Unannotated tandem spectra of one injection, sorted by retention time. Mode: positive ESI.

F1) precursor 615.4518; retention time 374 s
Ion m/z,intensity
89.059,4
133.085,5
177.112,2
227.200,100
228.204,15
419.225,3
597.421,17
598.425,5
615.451,18

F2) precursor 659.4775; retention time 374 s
Ion m/z,intensity
89.058,5
133.085,5
227.200,100
228.203,14
463.252,3
641.446,9
642.451,3
659.479,15

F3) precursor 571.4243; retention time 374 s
Ion m/z,intensity
89.059,4
133.085,4
227.200,100
228.203,16
553.394,14
554.399,4
571.424,8

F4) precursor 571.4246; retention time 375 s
Ion m/z,intensity
89.059,4
133.085,5
177.112,2
227.200,100
228.203,15
553.395,19
554.398,7
571.425,12

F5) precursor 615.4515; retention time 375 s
Ion m/z,intensity
89.059,5
133.085,5
227.200,100
228.203,15
597.422,11
598.424,4
615.451,12

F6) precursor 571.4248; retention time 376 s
Ion m/z,intensity
89.058,4
133.085,4
227.200,100
228.203,17
553.396,14
554.398,4
571.424,7

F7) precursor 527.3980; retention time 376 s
Ion m/z,intensity
89.058,3
133.084,3
227.200,100
228.204,17
509.368,14
510.373,5
527.399,5

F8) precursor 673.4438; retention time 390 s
Ion m/z,intensity
87.032,8
103.036,5
129.071,7
139.077,5
154.101,6
173.134,6
175.149,5
177.112,13
231.204,6
243.165,5
247.207,7
249.123,5
253.260,7
265.156,6
309.282,7
310.187,5
359.275,6
363.196,5
377.739,6
391.291,5
399.222,6
451.221,4
493.314,7
523.279,6
567.308,4
576.319,6
579.302,5
646.408,6
655.468,5
664.005,6
670.448,8
670.496,6
670.944,17
671.296,6
671.431,7
673.450,100

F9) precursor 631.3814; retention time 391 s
Ion m/z,intensity
85.102,13
89.057,17
95.082,15
109.099,16
117.068,10
124.079,16
145.100,9
147.120,11
159.121,9
168.105,11
175.142,15
177.108,16
187.148,9
195.089,9
199.128,10
202.097,10
221.136,15
257.219,20
284.922,9
291.228,9
301.166,10
329.246,13
331.181,16
334.175,9
344.177,12
406.993,10
407.198,11
434.512,9
437.280,10
438.258,12
513.299,9
626.749,10
628.439,10
628.893,16
629.370,33
629.416,100

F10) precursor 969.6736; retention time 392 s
Ion m/z,intensity
87.045,5
95.083,5
117.088,4
121.103,5
149.843,5
157.093,4
169.098,4
171.090,4
189.002,4
195.116,4
225.162,7
233.173,4
235.146,4
240.135,4
259.172,6
277.153,4
307.239,4
354.117,5
357.148,7
513.343,5
583.348,5
613.388,4
667.371,4
725.758,9
736.211,4
755.295,5
761.833,5
837.289,5
932.924,4
955.617,4
965.661,4
966.420,4
967.111,4
967.468,33
967.537,7
969.673,100

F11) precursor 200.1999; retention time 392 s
Ion m/z,intensity
84.081,12
95.084,5
114.973,6
158.932,4
175.961,5
176.987,4
180.895,7
183.132,7
200.199,100

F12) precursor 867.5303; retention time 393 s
Ion m/z,intensity
89.057,5
115.057,6
121.101,4
169.097,5
200.154,4
223.061,4
227.195,4
228.201,4
242.277,4
243.117,4
325.272,12
336.191,4
399.685,5
477.288,4
477.340,4
507.274,4
582.404,4
622.018,4
668.446,4
677.702,5
688.379,4
717.536,4
725.354,4
743.383,4
747.397,6
768.381,4
807.426,5
810.448,5
825.529,4
840.761,5
863.548,7
863.867,4
864.555,8
865.450,4
865.543,8
867.533,100

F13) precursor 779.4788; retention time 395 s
Ion m/z,intensity
95.085,1
133.086,1
153.091,1
159.101,2
175.099,1
178.095,1
205.138,1
210.113,1
215.017,1
227.200,7
229.190,1
282.710,1
285.225,2
321.233,1
325.266,3
329.300,1
357.234,1
357.279,2
358.160,1
401.310,1
557.388,1
579.304,2
581.414,1
597.168,2
639.195,1
677.487,1
680.917,1
706.440,2
723.395,3
733.467,2
766.307,1
775.492,5
776.523,3
777.482,3
777.503,4
779.478,100

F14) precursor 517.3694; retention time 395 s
Ion m/z,intensity
79.053,3
85.101,6
93.064,3
178.114,3
188.102,3
189.152,2
199.085,3
203.180,3
208.130,2
209.115,2
212.133,4
215.175,4
217.072,2
255.083,2
260.140,2
261.048,3
270.832,3
275.105,3
309.285,3
356.827,2
399.234,2
438.111,2
451.233,2
473.266,2
510.922,2
514.275,5
515.231,2
515.299,2
517.375,100

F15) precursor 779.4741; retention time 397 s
Ion m/z,intensity
121.098,5
177.103,5
187.098,4
197.134,4
227.199,15
228.200,9
296.221,4
312.276,3
321.236,5
325.068,4
325.276,8
339.139,5
343.223,6
347.179,5
363.254,4
364.162,3
451.198,4
458.372,4
462.289,4
501.263,4
551.319,4
573.288,4
685.343,4
693.419,4
706.802,4
721.355,4
723.396,6
724.402,5
733.478,4
746.830,5
775.413,4
775.478,7
776.497,11
776.549,7
777.475,4
779.480,100

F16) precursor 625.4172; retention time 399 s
Ion m/z,intensity
227.201,17
227.928,2
228.205,2
228.912,2
229.922,2
243.938,3
245.934,5
246.921,2
247.932,5
248.917,3
269.938,2
274.932,2
287.946,5
289.943,3
325.273,2
331.953,3
393.970,3
413.977,3
415.972,2
455.987,3
475.993,3
477.992,3
540.005,10
558.017,3
622.029,100
623.032,24

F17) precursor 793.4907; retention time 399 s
Ion m/z,intensity
87.041,4
89.061,2
121.064,2
133.087,4
173.135,3
177.128,2
215.089,2
220.079,3
226.177,2
227.198,4
251.078,2
256.159,3
265.165,3
284.901,2
311.284,2
377.223,2
546.771,3
571.452,2
677.351,2
689.452,2
690.446,2
712.455,2
730.400,4
735.434,3
747.476,4
748.476,3
749.495,2
751.028,2
753.905,2
761.127,2
786.158,3
789.527,2
790.482,4
791.464,2
791.487,3
793.497,100

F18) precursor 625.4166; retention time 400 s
Ion m/z,intensity
227.200,17
245.936,3
246.922,2
247.932,2
287.945,2
289.942,2
290.926,2
331.954,3
351.958,2
393.970,3
413.978,3
455.990,3
475.993,3
477.989,4
540.005,10
558.014,4
622.029,100
623.029,26

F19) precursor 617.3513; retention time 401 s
Ion m/z,intensity
212.916,13
225.929,9
227.924,10
228.911,9
229.918,12
243.940,18
245.937,17
246.921,15
247.931,30
248.915,10
255.237,8
266.928,9
267.941,13
269.937,12
287.948,16
288.930,9
289.941,19
290.927,14
291.243,9
291.939,9
309.946,8
329.958,14
331.951,20
349.965,13
351.957,16
393.969,19
395.960,7
413.978,13
415.974,10
455.990,17
475.986,26
477.989,14
540.001,58
558.018,17
614.379,8
617.356,100

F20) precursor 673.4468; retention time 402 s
Ion m/z,intensity
89.058,2
95.048,1
135.115,1
155.028,2
155.073,2
167.143,2
177.113,4
199.145,2
221.130,2
227.130,3
227.203,2
231.173,2
242.284,2
255.239,2
259.207,2
308.265,3
311.299,1
317.072,2
357.275,2
368.692,2
375.197,2
384.240,2
421.204,2
451.270,2
531.330,2
538.344,2
570.898,2
603.375,2
615.379,2
619.338,2
637.372,2
643.885,1
667.896,2
670.432,3
671.915,2
673.449,100

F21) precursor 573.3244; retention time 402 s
Ion m/z,intensity
80.948,3
81.032,2
89.058,6
119.046,2
125.131,2
131.072,4
147.119,2
166.090,3
171.142,2
177.108,2
255.227,3
281.895,3
318.237,2
319.140,3
320.179,2
325.213,2
326.263,2
331.259,2
371.226,2
383.325,3
408.010,2
409.129,2
419.936,2
439.311,4
461.231,2
482.236,3
501.298,10
502.311,5
541.800,3
547.296,2
554.443,2
566.367,3
570.348,8
570.464,5
570.878,3
573.328,100

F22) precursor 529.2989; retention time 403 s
Ion m/z,intensity
83.084,2
89.060,4
113.131,2
134.086,2
149.983,2
166.088,4
210.112,3
215.086,2
221.152,2
255.189,3
255.232,36
256.233,9
257.233,4
270.252,3
273.164,2
293.204,2
298.163,2
303.100,4
327.203,2
338.232,2
359.243,2
440.376,2
448.745,2
457.278,17
509.373,4
509.411,5
510.434,3
519.869,5
526.355,2
526.436,3
526.811,2
526.853,2
527.312,2
527.426,3
529.299,100

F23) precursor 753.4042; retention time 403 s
Ion m/z,intensity
99.083,4
121.062,4
145.099,7
147.116,4
157.122,8
159.119,6
199.108,6
199.145,7
213.151,4
227.190,7
239.236,4
242.281,4
275.147,4
290.216,4
291.228,4
453.294,6
511.331,6
512.334,6
513.319,12
571.356,7
572.359,5
573.336,6
574.338,8
633.360,11
634.362,5
669.334,4
691.403,8
693.386,23
694.377,6
695.392,5
749.423,4
750.431,6
750.505,21
751.419,24
751.506,38
753.402,100

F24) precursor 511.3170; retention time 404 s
Ion m/z,intensity
81.068,4
89.058,12
95.086,3
109.099,3
123.049,2
133.087,7
135.102,3
138.175,3
166.094,2
175.138,3
177.113,3
210.121,3
211.199,3
227.201,100
228.203,19
255.230,34
256.238,10
315.139,2
369.353,2
391.206,2
465.341,2
509.310,3
509.347,5
511.320,66

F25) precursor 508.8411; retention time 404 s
Ion m/z,intensity
89.058,5
95.083,2
133.086,7
151.147,2
166.087,3
177.113,2
188.111,2
210.119,2
227.200,100
228.200,10
255.231,37
256.237,5
465.340,5
493.359,3
500.827,2
507.289,6
508.837,3

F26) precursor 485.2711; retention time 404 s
Ion m/z,intensity
81.031,8
89.058,6
95.082,3
131.073,3
133.083,6
134.093,5
177.113,3
179.123,4
206.197,6
217.200,4
255.060,5
255.232,72
256.239,9
259.061,3
285.251,4
294.202,4
301.157,3
313.276,4
318.654,4
320.185,5
333.185,3
413.250,32
414.247,6
457.275,3
465.373,10
478.764,4
482.424,6
483.333,3
483.419,4
485.274,100

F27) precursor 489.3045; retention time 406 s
Ion m/z,intensity
80.062,3
85.097,3
89.058,4
95.085,4
97.103,3
109.100,2
147.116,2
159.112,3
165.086,3
188.096,2
199.091,2
212.206,3
221.141,3
227.199,19
233.226,2
255.230,58
256.231,7
257.219,2
276.053,2
282.162,2
359.240,2
373.215,2
395.350,2
448.156,2
469.300,2
486.218,2
486.271,12
486.814,5
487.276,11
487.322,6
487.362,43
487.450,3
487.797,2
489.304,100

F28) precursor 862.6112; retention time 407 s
Ion m/z,intensity
89.058,9
133.085,9
177.110,4
255.232,100
256.234,16
257.237,2
862.611,39

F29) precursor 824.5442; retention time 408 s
Ion m/z,intensity
255.231,2
256.236,1
595.334,3
820.589,2
824.544,100

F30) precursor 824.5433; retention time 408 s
Ion m/z,intensity
255.231,2
256.234,1
595.327,2
820.592,3
824.544,100

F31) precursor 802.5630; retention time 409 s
Ion m/z,intensity
89.058,7
133.085,7
177.110,4
221.136,2
255.231,100
256.235,17
387.307,3
802.570,5

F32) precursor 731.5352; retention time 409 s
Ion m/z,intensity
89.058,6
133.085,6
255.231,100
256.233,21
507.276,3
713.504,5
731.535,15

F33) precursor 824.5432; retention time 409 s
Ion m/z,intensity
255.231,2
256.234,1
595.326,3
820.586,2
824.542,100

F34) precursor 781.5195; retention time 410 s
Ion m/z,intensity
779.514,100
781.520,10

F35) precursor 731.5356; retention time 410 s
Ion m/z,intensity
89.058,4
133.085,6
177.110,3
255.231,100
256.235,17
257.238,2
507.278,4
713.505,9
714.506,3
731.534,27

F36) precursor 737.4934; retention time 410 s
Ion m/z,intensity
735.488,100
737.493,10

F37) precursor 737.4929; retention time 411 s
Ion m/z,intensity
735.487,100
737.493,11

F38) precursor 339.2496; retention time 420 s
Ion m/z,intensity
76.038,9
97.099,6
109.100,5
126.965,5
151.146,8
158.074,6
163.145,9
188.902,12
201.129,5
236.882,8
319.132,5
337.251,6
339.247,100

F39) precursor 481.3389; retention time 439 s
Ion m/z,intensity
80.052,6
81.066,3
87.032,3
89.058,24
95.084,8
97.097,3
115.074,3
117.090,6
125.136,2
133.085,13
134.096,5
141.064,3
161.134,3
177.112,7
179.114,3
188.102,3
189.120,3
195.008,3
199.129,4
221.139,10
239.238,7
246.003,3
249.167,3
255.230,3
265.173,6
266.168,4
267.262,3
283.262,100
284.266,24
285.263,4
309.193,5
362.734,4
452.373,3
478.295,3
479.210,2
479.324,14

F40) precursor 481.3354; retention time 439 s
Ion m/z,intensity
87.043,4
89.058,23
91.064,2
97.101,3
102.069,3
109.097,3
117.093,2
118.092,2
133.085,23
162.907,5
171.064,2
171.146,3
175.096,5
177.108,5
188.092,2
221.137,8
222.139,2
239.237,4
243.148,2
283.208,2
283.262,100
284.265,32
285.262,5
299.078,3
349.181,2
363.223,2
377.204,2
460.279,2
478.284,2
478.341,3
479.327,2

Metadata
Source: Homo sapiens
Instrument: maXis impact HD
Study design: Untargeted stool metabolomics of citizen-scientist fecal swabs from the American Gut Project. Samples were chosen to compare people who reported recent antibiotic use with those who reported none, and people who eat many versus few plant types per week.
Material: stool (fecal swab)
Method: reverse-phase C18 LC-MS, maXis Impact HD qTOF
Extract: 90% ethanol-water
Project: American Gut Phase 1 - Metabolomics
Accession: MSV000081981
